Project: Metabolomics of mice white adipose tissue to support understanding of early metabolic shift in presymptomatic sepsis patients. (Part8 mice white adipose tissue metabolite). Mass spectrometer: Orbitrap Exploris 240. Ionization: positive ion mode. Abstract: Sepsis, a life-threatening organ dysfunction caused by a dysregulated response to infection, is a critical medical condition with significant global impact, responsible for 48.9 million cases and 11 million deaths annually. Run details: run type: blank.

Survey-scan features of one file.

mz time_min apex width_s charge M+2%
184.133 10.20 6.1e4 4 - -
213.112 10.20 6.1e4 14 - -
647.559 10.20 5.4e4 8 - -
143.070 10.21 7.4e4 36 - -
225.185 10.21 6.9e4 48 - -
139.075 10.21 6.8e4 29 - -
185.154 10.21 6.8e4 16 - -
469.329 10.21 6.6e4 5 - -
387.322 10.22 1.4e5 4 - -
513.322 10.22 1.0e5 47 - -
319.284 10.22 8.3e4 7 - -
315.134 10.22 7.9e4 41 - -
587.868 10.22 6.7e4 11 - -
158.962 10.24 7.5e4 36 - -
85.101 10.24 7.2e4 45 - -
521.773 10.25 6.1e4 5 - -
498.400 10.26 9.5e4 3 - -
278.269 10.26 8.0e4 3 - -
135.102 10.26 6.1e4 7 - -
320.316 10.27 2.5e5 4 - -
303.289 10.27 1.7e5 6 - -
383.246 10.27 1.0e5 4 - -
758.570 10.27 9.0e4 52 - -
283.225 10.27 8.2e4 3 - -
427.210 10.27 8.2e4 3 - -
624.236 10.27 7.5e4 34 - -
254.248 10.27 6.7e4 6 - -
394.214 10.28 2.6e5 3 - -
380.301 10.28 1.1e5 13 - -
322.295 10.28 9.3e4 3 - -
369.384 10.28 8.8e4 16 - -
400.273 10.28 8.8e4 3 - -
408.230 10.28 8.4e4 3 - -
420.319 10.28 7.4e4 31 - -
397.271 10.28 6.6e4 20 - -
489.315 10.28 6.4e4 16 - -
503.799 10.28 6.1e4 9 - -
385.154 10.29 4.0e5 4 1 -
305.269 10.29 1.4e5 4 - -
311.295 10.29 1.2e5 13 - -
135.080 10.29 9.6e4 10 - -
410.348 10.29 9.2e4 3 - -
281.209 10.29 7.7e4 5 - -
67.054 10.29 7.1e4 9 - -
283.263 10.30 3.5e5 174 1 -
265.253 10.30 8.4e4 20 - -
190.988 10.30 7.9e4 10 - -
106.086 10.30 7.4e4 6 - -
448.350 10.30 6.3e4 12 - -
158.118 10.30 5.6e4 12 - -
325.235 10.31 8.7e4 14 - -
278.247 10.31 7.7e4 13 - -
206.988 10.31 7.3e4 20 - -
230.183 10.31 6.7e4 4 - -
647.559 10.31 6.6e4 4 - -
653.406 10.31 6.3e4 6 - -
199.133 10.31 6.0e4 9 - -
130.123 10.31 5.1e4 5 - -
716.437 10.32 7.9e4 43 - -
518.813 10.32 6.6e4 16 - -
313.310 10.32 6.6e4 7 - -
619.528 10.32 6.3e4 19 - -
634.453 10.32 5.8e4 4 - -
121.954 10.33 6.8e4 11 - -
244.227 10.34 7.1e4 29 - -
326.147 10.34 6.0e4 5 - -
192.008 10.34 5.8e4 5 - -
431.777 10.36 6.3e4 4 - -
230.890 10.36 6.0e4 9 - -
129.048 10.36 5.7e4 13 - -
376.820 10.36 5.6e4 4 - -
564.359 10.37 9.4e4 20 - -
285.298 10.37 7.3e4 18 - -
571.429 10.37 6.6e4 8 - -
481.817 10.37 6.3e4 9 - -
150.112 10.37 6.1e4 32 - -
521.772 10.37 5.6e4 4 - -
295.226 10.37 5.6e4 9 - -
507.793 10.38 7.7e4 32 - -
114.055 10.38 6.9e4 3 - -
256.300 10.38 6.5e4 11 - -
335.279 10.38 5.5e4 3 - -
527.403 10.39 1.9e5 18 2 -
318.264 10.39 8.1e4 21 - -
97.101 10.39 6.6e4 19 - -
579.361 10.39 6.4e4 7 - -
88.022 10.40 5.9e4 5 - -
144.066 10.41 9.7e4 144 - -
321.240 10.41 7.5e4 3 - -
243.195 10.41 7.4e4 14 - -
499.816 10.41 6.6e4 5 - -
177.112 10.41 5.9e4 7 - -
485.356 10.42 8.4e4 3 - -
511.328 10.42 7.7e4 7 - -
237.221 10.42 7.4e4 10 - -
89.964 10.42 7.1e4 34 - -
517.778 10.42 7.1e4 14 - -
323.916 10.42 7.0e4 8 - -
237.185 10.42 6.9e4 8 - -
213.160 10.42 6.5e4 7 - -
631.894 10.42 6.3e4 5 - -
136.990 10.42 6.2e4 5 - -
269.137 10.42 6.2e4 5 - -
481.891 10.42 6.2e4 7 - -
125.107 10.42 6.0e4 5 - -
184.144 10.42 5.7e4 3 - -
463.342 10.43 1.2e5 5 - -
197.154 10.43 9.4e4 92 - -
549.416 10.43 7.3e4 3 - -
441.330 10.44 1.2e5 9 - -
624.236 10.44 7.3e4 25 - -
125.032 10.44 7.2e4 9 - -
300.290 10.44 7.1e4 6 - -
518.813 10.44 6.8e4 5 - -
184.133 10.44 6.2e4 9 - -
239.200 10.44 5.5e4 10 - -
89.071 10.46 7.6e4 47 - -
153.127 10.46 7.4e4 7 - -
200.164 10.46 7.3e4 5 - -
152.969 10.46 6.8e4 7 - -
308.280 10.46 6.0e4 7 - -
444.299 10.47 4.0e5 5 1 -
449.254 10.47 3.7e5 5 - -
487.210 10.47 2.6e5 5 - -
371.101 10.47 2.1e5 5 - -
665.460 10.47 1.3e5 209 - -
199.126 10.47 7.5e4 28 - -
469.329 10.47 6.2e4 8 - -
337.932 10.47 6.1e4 9 - -
394.352 10.47 5.9e4 10 - -
285.206 10.47 5.3e4 5 - -
347.316 10.48 2.0e5 5 - -
399.347 10.48 7.5e4 15 - -
615.455 10.48 6.7e4 5 - -
268.227 10.48 6.3e4 29 - -
67.054 10.48 6.0e4 4 - -
446.802 10.49 7.8e4 18 - -
185.154 10.49 6.7e4 12 - -
505.389 10.50 1.4e5 18 - -
347.125 10.50 5.8e4 3 - -
228.232 10.51 4.0e5 7 - -
532.710 10.51 6.4e4 33 - -
369.384 10.51 6.4e4 9 - -
557.348 10.52 9.3e4 50 - -
89.085 10.52 9.1e4 230 - -
109.065 10.52 8.0e4 63 - -
571.429 10.52 6.4e4 5 - -
688.521 10.53 2.6e5 10 1 -
213.160 10.53 9.2e4 39 - -
551.345 10.53 6.4e4 6 - -
313.310 10.53 6.0e4 14 - -
653.406 10.53 5.8e4 4 - -
87.084 10.54 1.9e5 41 - -
314.268 10.54 1.8e5 5 - -
326.147 10.54 7.8e4 16 - -
253.180 10.54 7.7e4 49 - -
190.988 10.54 7.0e4 21 - -
180.102 10.54 6.4e4 4 - -
187.096 10.54 6.2e4 4 - -
230.890 10.54 5.9e4 4 - -
125.107 10.54 5.1e4 4 - -
361.222 10.55 6.2e4 11 - -
192.008 10.55 6.0e4 12 - -
601.375 10.55 5.9e4 5 - -
330.009 10.55 5.2e4 7 - -
505.891 10.56 1.1e5 21 - -
84.044 10.56 8.9e4 55 - -
318.264 10.56 7.6e4 8 - -
521.829 10.56 7.0e4 15 - -
343.296 10.56 6.8e4 7 - -
485.356 10.58 8.1e4 6 - -
113.096 10.58 7.1e4 34 - -
193.159 10.58 6.2e4 9 - -
522.753 10.58 6.1e4 12 - -
261.221 10.58 6.1e4 5 - -
177.956 10.59 7.6e4 16 - -
564.359 10.59 7.6e4 9 - -
531.237 10.60 1.5e5 5 - -
394.317 10.60 7.9e4 3 - -
321.206 10.60 7.3e4 5 - -
258.243 10.60 6.5e4 3 - -
647.558 10.60 6.3e4 5 - -
515.262 10.61 4.1e5 5 1 -
493.281 10.61 3.6e5 4 1 -
250.086 10.61 3.0e5 4 - -
362.211 10.61 2.1e5 4 - -
391.342 10.61 1.5e5 4 - -
384.194 10.61 1.1e5 3 - -
441.330 10.61 9.9e4 4 - -
587.868 10.61 9.5e4 26 - -
413.324 10.61 8.9e4 4 - -
254.248 10.61 8.3e4 4 - -
183.174 10.61 8.2e4 20 - -
223.206 10.61 7.5e4 5 - -
136.990 10.61 6.9e4 14 - -
187.133 10.62 1.0e5 72 - -
213.185 10.62 9.4e4 89 - -
183.138 10.62 8.2e4 40 - -
285.279 10.62 7.7e4 9 - -
172.170 10.62 7.6e4 7 - -
